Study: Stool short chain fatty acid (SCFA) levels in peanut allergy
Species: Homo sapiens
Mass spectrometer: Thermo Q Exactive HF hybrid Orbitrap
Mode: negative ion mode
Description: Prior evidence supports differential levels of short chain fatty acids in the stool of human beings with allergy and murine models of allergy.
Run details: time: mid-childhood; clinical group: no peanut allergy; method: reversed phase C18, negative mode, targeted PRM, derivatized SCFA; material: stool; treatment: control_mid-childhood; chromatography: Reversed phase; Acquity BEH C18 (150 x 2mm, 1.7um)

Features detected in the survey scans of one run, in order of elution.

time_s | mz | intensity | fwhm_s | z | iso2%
277 | 198.0515 | 3.8e4 | 41 | - | -
277 | 164.0570 | 3.8e4 | 50 | - | -
277 | 200.0573 | 3.8e4 | 52 | - | -
277 | 166.0250 | 3.6e4 | 37 | - | -
277 | 154.0249 | 3.5e4 | 45 | - | -
277 | 278.0896 | 3.4e4 | 42 | - | -
277 | 252.0739 | 3.3e4 | 36 | - | -
277 | 202.0385 | 3.1e4 | 39 | - | -
277 | 264.0740 | 3.1e4 | 43 | - | -
277 | 162.0777 | 3.1e4 | 48 | - | -
277 | 206.0567 | 3.0e4 | 41 | - | -
277 | 219.0521 | 3.0e4 | 39 | - | -
277 | 171.0403 | 3.0e4 | 37 | - | -
277 | 237.0992 | 2.8e4 | 38 | - | -
277 | 203.0934 | 2.8e4 | 52 | - | -
277 | 226.0732 | 2.7e4 | 48 | - | -
277 | 163.0505 | 2.7e4 | 37 | - | -
277 | 234.0630 | 2.5e4 | 35 | - | -
277 | 215.0571 | 2.5e4 | 56 | - | -
277 | 231.0886 | 2.4e4 | 31 | - | -
277 | 305.1006 | 2.4e4 | 33 | - | -
277 | 151.0140 | 2.3e4 | 28 | - | -
277 | 200.0937 | 2.2e4 | 66 | - | -
277 | 222.0994 | 2.2e4 | 34 | - | -
277 | 188.0460 | 2.2e4 | 44 | - | -
277 | 176.0651 | 2.0e4 | 15 | - | -
277 | 291.0850 | 2.0e4 | 32 | - | -
277 | 225.0991 | 1.9e4 | 56 | - | -
277 | 246.0632 | 1.9e4 | 46 | - | -
277 | 173.0197 | 1.9e4 | 29 | - | -
277 | 296.1001 | 1.8e4 | 39 | - | -
277 | 162.0414 | 1.7e4 | 41 | - | -
277 | 211.0389 | 1.7e4 | 32 | - | -
277 | 230.0781 | 1.7e4 | 23 | - | -
277 | 268.0689 | 1.6e4 | 33 | - | -
277 | 216.0521 | 1.6e4 | 28 | - | -
277 | 260.1154 | 1.6e4 | 7 | - | -
277 | 268.1054 | 1.5e4 | 18 | - | -
277 | 320.1002 | 1.5e4 | 9 | - | -
277 | 295.1050 | 1.4e4 | 5 | - | -
